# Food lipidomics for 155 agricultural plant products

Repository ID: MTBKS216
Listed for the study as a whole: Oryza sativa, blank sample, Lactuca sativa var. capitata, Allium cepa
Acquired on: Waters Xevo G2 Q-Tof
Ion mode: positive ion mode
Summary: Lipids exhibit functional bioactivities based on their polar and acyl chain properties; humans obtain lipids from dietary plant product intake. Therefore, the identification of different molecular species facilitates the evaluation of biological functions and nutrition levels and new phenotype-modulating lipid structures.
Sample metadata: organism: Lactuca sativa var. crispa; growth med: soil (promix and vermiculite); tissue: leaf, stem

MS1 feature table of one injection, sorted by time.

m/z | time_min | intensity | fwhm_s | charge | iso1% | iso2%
279.158 | 10.11 | 4.1e2 | 5 | - | - | -
673.485 | 10.11 | 3.6e2 | 2 | - | - | -
171.145 | 10.11 | 3.2e2 | 2 | - | - | -
910.847 | 10.12 | 9.8e2 | 1 | - | - | -
712.478 | 10.12 | 7.1e2 | 2 | - | - | -
894.535 | 10.12 | 3.7e2 | 3 | - | - | -
169.135 | 10.12 | 5.1e2 | 2 | - | - | -
1101.013 | 10.12 | 3.8e2 | 3 | - | - | -
714.494 | 10.13 | 1.2e3 | 3 | - | - | -
147.928 | 10.13 | 1.0e3 | 4 | - | - | -
536.437 | 10.13 | 7.2e2 | 3 | - | - | -
1147.884 | 10.13 | 3.7e2 | 1 | 1 | 62 | -
1058.985 | 10.13 | 1.5e3 | 3 | - | - | -
690.511 | 10.13 | 1.2e3 | 4 | - | - | -
183.147 | 10.13 | 4.2e2 | 2 | - | - | -
190.956 | 10.14 | 7.1e2 | 4 | - | - | -
872.580 | 10.14 | 5.8e2 | 9 | 1 | 46 | -
926.883 | 10.14 | 3.1e2 | 2 | - | - | -
111.095 | 10.15 | 4.9e2 | 2 | - | - | -
688.495 | 10.15 | 4.8e2 | 2 | - | - | -
1499.405 | 10.15 | 3.9e2 | 2 | - | - | -
947.892 | 10.15 | 3.8e2 | 3 | - | - | -
1101.030 | 10.15 | 3.0e2 | 3 | - | - | -
887.846 | 10.15 | 6.7e2 | 3 | - | - | -
190.959 | 10.16 | 4.6e2 | 3 | - | - | -
716.511 | 10.17 | 5.5e2 | 5 | - | - | -
1501.428 | 10.17 | 4.7e2 | 3 | - | - | -
575.515 | 10.17 | 4.4e2 | 2 | - | - | -
911.854 | 10.17 | 3.2e2 | 5 | - | - | -
691.512 | 10.17 | 5.1e2 | 3 | - | - | -
894.554 | 10.17 | 3.6e2 | 1 | - | - | -
129.100 | 10.17 | 3.2e2 | 3 | - | - | -
719.468 | 10.17 | 4.6e2 | 2 | - | - | -
936.882 | 10.18 | 1.0e3 | 3 | - | - | -
1049.900 | 10.18 | 5.6e2 | 4 | - | - | -
946.879 | 10.18 | 4.0e2 | 5 | - | - | -
688.473 | 10.18 | 3.8e2 | 6 | - | - | -
926.907 | 10.18 | 3.8e2 | 1 | - | - | -
884.835 | 10.18 | 1.3e3 | 2 | - | - | -
871.567 | 10.18 | 1.3e3 | 10 | - | - | -
885.852 | 10.18 | 7.5e2 | 2 | - | - | -
893.535 | 10.19 | 5.7e2 | 1 | - | - | -
782.569 | 10.19 | 3.9e2 | 2 | - | - | -
886.868 | 10.19 | 6.2e2 | 2 | - | - | -
756.546 | 10.19 | 5.0e2 | 2 | - | - | -
758.559 | 10.19 | 4.0e2 | 3 | - | - | -
925.859 | 10.19 | 2.9e2 | 2 | - | - | -
536.441 | 10.20 | 5.2e2 | 2 | - | - | -
873.581 | 10.20 | 3.9e2 | 5 | - | - | -
156.137 | 10.20 | 3.0e2 | 2 | - | - | -
714.495 | 10.20 | 9.9e2 | 5 | - | - | -
1500.411 | 10.20 | 3.5e2 | 2 | 1 | 56 | -
697.463 | 10.20 | 3.4e2 | 2 | - | - | -
712.491 | 10.20 | 8.4e2 | 7 | 1 | 50 | -
190.959 | 10.20 | 7.5e2 | 9 | - | - | -
714.527 | 10.20 | 5.7e2 | 4 | - | - | -
717.441 | 10.20 | 3.9e2 | 2 | - | - | -
886.820 | 10.20 | 3.6e2 | 4 | - | - | -
711.464 | 10.20 | 3.2e2 | 2 | - | - | -
780.563 | 10.21 | 6.6e2 | 1 | - | - | -
937.879 | 10.21 | 3.4e2 | 5 | - | - | -
139.122 | 10.21 | 3.2e2 | 4 | - | - | -
887.863 | 10.21 | 3.2e2 | 1 | - | - | -
1580.474 | 10.21 | 3.2e2 | 2 | - | - | -
897.680 | 10.21 | 3.8e2 | 2 | - | - | -
279.158 | 10.21 | 3.6e2 | 3 | - | - | -
808.795 | 10.22 | 6.1e2 | 3 | - | - | -
169.129 | 10.22 | 5.8e2 | 2 | - | - | -
910.862 | 10.22 | 5.5e2 | 2 | - | - | -
716.736 | 10.22 | 4.3e2 | 4 | - | - | -
809.819 | 10.22 | 3.7e2 | 5 | - | - | -
1048.908 | 10.22 | 7.6e2 | 6 | - | - | -
893.534 | 10.22 | 4.0e2 | 4 | 1 | 75 | -
188.953 | 10.23 | 5.0e2 | 5 | - | - | -
715.504 | 10.26 | 5.7e2 | 14 | - | - | -
410.383 | 10.26 | 3.4e2 | 3 | - | - | -
712.469 | 10.27 | 5.3e2 | 4 | - | - | -
171.150 | 10.27 | 3.3e2 | 5 | - | - | -
392.286 | 10.27 | 4.8e2 | 6 | - | - | -
171.137 | 10.27 | 3.0e2 | 3 | - | - | -
934.844 | 10.28 | 4.4e2 | 4 | - | - | -
167.037 | 10.28 | 3.5e2 | 2 | - | - | -
409.383 | 10.28 | 8.9e2 | 6 | - | - | -
871.536 | 10.28 | 4.1e2 | 4 | - | - | -
183.149 | 10.28 | 3.5e2 | 8 | - | - | -
860.816 | 10.29 | 6.5e2 | 2 | - | - | -
960.869 | 10.29 | 5.4e2 | 2 | - | - | -
913.855 | 10.29 | 3.9e2 | 3 | - | - | -
1103.031 | 10.30 | 4.9e2 | 2 | - | - | -
717.531 | 10.31 | 6.2e2 | 2 | - | - | -
986.916 | 10.31 | 4.0e2 | 2 | - | - | -
1580.416 | 10.31 | 3.6e2 | 3 | - | - | -
688.480 | 10.31 | 4.5e2 | 7 | - | - | -
139.122 | 10.31 | 4.1e2 | 1 | - | - | -
713.504 | 10.31 | 3.2e2 | 3 | - | - | -
111.092 | 10.31 | 3.2e2 | 2 | - | - | -
1010.896 | 10.32 | 4.7e2 | 6 | - | - | -
673.467 | 10.32 | 4.5e2 | 1 | - | - | -
688.495 | 10.32 | 4.9e2 | 9 | - | - | -
714.503 | 10.33 | 9.8e2 | 2 | - | - | -
834.830 | 10.33 | 8.2e2 | 2 | - | - | -
717.441 | 10.33 | 3.6e2 | 4 | - | - | -
861.863 | 10.33 | 5.4e2 | 2 | - | - | -
837.832 | 10.33 | 4.6e2 | 2 | - | - | -
575.497 | 10.33 | 3.9e2 | 2 | - | - | -
691.504 | 10.34 | 7.1e2 | 2 | - | - | -
410.390 | 10.34 | 3.2e2 | 4 | - | - | -
409.377 | 10.34 | 1.3e3 | 3 | - | - | -
1578.387 | 10.34 | 1.1e3 | 2 | - | - | -
872.579 | 10.34 | 9.0e2 | 4 | - | - | -
886.844 | 10.34 | 3.2e2 | 2 | - | - | -
850.834 | 10.34 | 3.1e2 | 2 | - | - | -
819.812 | 10.35 | 5.0e2 | 4 | 1 | 40 | -
139.120 | 10.35 | 4.8e2 | 4 | - | - | -
759.560 | 10.35 | 4.7e2 | 3 | - | - | -
782.569 | 10.35 | 3.6e2 | 5 | 1 | 63 | -
894.536 | 10.35 | 3.0e2 | 2 | - | - | -
836.838 | 10.35 | 1.1e3 | 4 | - | - | -
834.821 | 10.35 | 8.8e2 | 2 | - | - | -
695.461 | 10.35 | 5.5e2 | 9 | 1 | 57 | -
998.905 | 10.35 | 5.2e2 | 2 | - | - | -
1322.251 | 10.35 | 3.6e2 | 3 | - | - | -
392.283 | 10.35 | 3.2e2 | 2 | - | - | -
860.837 | 10.35 | 1.5e3 | 5 | 1 | 65 | -
690.503 | 10.35 | 1.3e3 | 8 | - | - | -
835.843 | 10.35 | 3.4e2 | 3 | - | - | -
129.101 | 10.35 | 3.4e2 | 3 | - | - | -
714.512 | 10.36 | 1.0e3 | 2 | - | - | -
149.932 | 10.36 | 8.2e2 | 16 | - | - | -
877.852 | 10.36 | 5.9e2 | 2 | - | - | -
862.861 | 10.36 | 4.2e2 | 2 | - | - | -
279.158 | 10.36 | 3.2e2 | 2 | - | - | -
716.538 | 10.36 | 2.8e2 | 3 | - | - | -
1576.404 | 10.36 | 1.2e3 | 3 | - | - | -
188.960 | 10.36 | 1.0e3 | 2 | - | - | -
190.960 | 10.36 | 8.3e2 | 3 | - | - | -
171.153 | 10.36 | 4.2e2 | 2 | - | - | -
167.033 | 10.36 | 3.4e2 | 2 | - | - | -
171.134 | 10.36 | 3.3e2 | 2 | - | - | -
575.490 | 10.36 | 3.2e2 | 2 | - | - | -
894.548 | 10.36 | 3.2e2 | 2 | - | - | -
756.547 | 10.36 | 3.0e2 | 2 | - | - | -
241.201 | 10.36 | 2.9e2 | 1 | - | - | -
886.872 | 10.37 | 7.7e2 | 1 | - | - | -
835.813 | 10.37 | 3.9e2 | 4 | - | - | -
169.135 | 10.37 | 6.3e2 | 6 | - | - | -
111.093 | 10.37 | 4.8e2 | 2 | - | - | -
758.574 | 10.37 | 3.6e2 | 2 | - | - | -
715.524 | 10.37 | 3.6e2 | 6 | - | - | -
575.506 | 10.37 | 3.5e2 | 2 | - | - | -
715.478 | 10.38 | 3.6e2 | 2 | - | - | -
167.037 | 10.38 | 2.8e2 | 4 | - | - | -
934.869 | 10.38 | 2.8e2 | 3 | - | - | -
536.431 | 10.38 | 6.4e2 | 3 | 1 | 27 | -
125.108 | 10.38 | 3.6e2 | 2 | - | - | -
169.125 | 10.38 | 3.4e2 | 2 | - | - | -
961.895 | 10.38 | 1.2e3 | 4 | - | - | -
691.500 | 10.38 | 4.7e2 | 9 | - | - | -
536.443 | 10.38 | 4.6e2 | 3 | - | - | -
887.847 | 10.38 | 4.5e2 | 2 | - | - | -
714.503 | 10.39 | 1.7e3 | 5 | - | - | -
188.961 | 10.39 | 6.0e2 | 1 | - | - | -
893.539 | 10.39 | 5.8e2 | 1 | - | - | -
118.088 | 10.39 | 4.1e2 | 2 | - | - | -
871.553 | 10.39 | 9.5e2 | 4 | - | - | -
129.103 | 10.39 | 3.6e2 | 3 | - | - | -
155.118 | 10.39 | 3.5e2 | 1 | - | - | -
962.910 | 10.39 | 3.5e2 | 2 | - | - | -
960.893 | 10.40 | 1.4e3 | 7 | - | - | -
716.495 | 10.40 | 6.6e2 | 3 | - | - | -
1206.063 | 10.40 | 4.3e2 | 6 | - | - | -
128.108 | 10.40 | 3.4e2 | 3 | - | - | -
888.862 | 10.40 | 2.8e2 | 2 | - | - | -
893.550 | 10.41 | 5.8e2 | 3 | - | - | -
716.521 | 10.41 | 5.1e2 | 3 | - | - | -
171.146 | 10.41 | 4.5e2 | 1 | - | - | -
697.474 | 10.41 | 4.2e2 | 1 | - | - | -
1572.440 | 10.41 | 4.8e2 | 3 | - | - | -
392.297 | 10.41 | 3.5e2 | 3 | - | - | -
167.032 | 10.42 | 5.2e2 | 3 | - | - | -
409.366 | 10.42 | 4.9e2 | 2 | - | - | -
887.870 | 10.42 | 3.9e2 | 2 | - | - | -
241.207 | 10.42 | 4.7e2 | 2 | - | - | -
962.887 | 10.42 | 4.2e2 | 4 | - | - | -
716.534 | 10.42 | 3.2e2 | 1 | - | - | -
713.494 | 10.42 | 3.8e2 | 2 | - | - | -
893.528 | 10.42 | 3.3e2 | 2 | - | - | -
139.123 | 10.42 | 3.1e2 | 3 | - | - | -
1205.057 | 10.43 | 6.5e2 | 4 | - | - | -
710.475 | 10.43 | 4.4e2 | 2 | - | - | -
835.833 | 10.43 | 4.3e2 | 2 | - | - | -
1322.230 | 10.43 | 4.2e2 | 3 | - | - | -
922.895 | 10.43 | 3.2e2 | 2 | - | - | -
666.693 | 10.43 | 3.0e2 | 2 | - | - | -
758.563 | 10.43 | 4.6e2 | 4 | - | - | -
1001.928 | 10.43 | 4.0e2 | 2 | - | - | -
987.916 | 10.43 | 3.5e2 | 4 | 1 | 91 | -
888.849 | 10.43 | 3.3e2 | 2 | - | - | -
758.545 | 10.44 | 3.0e2 | 2 | - | - | -
782.572 | 10.44 | 2.9e2 | 2 | - | - | -
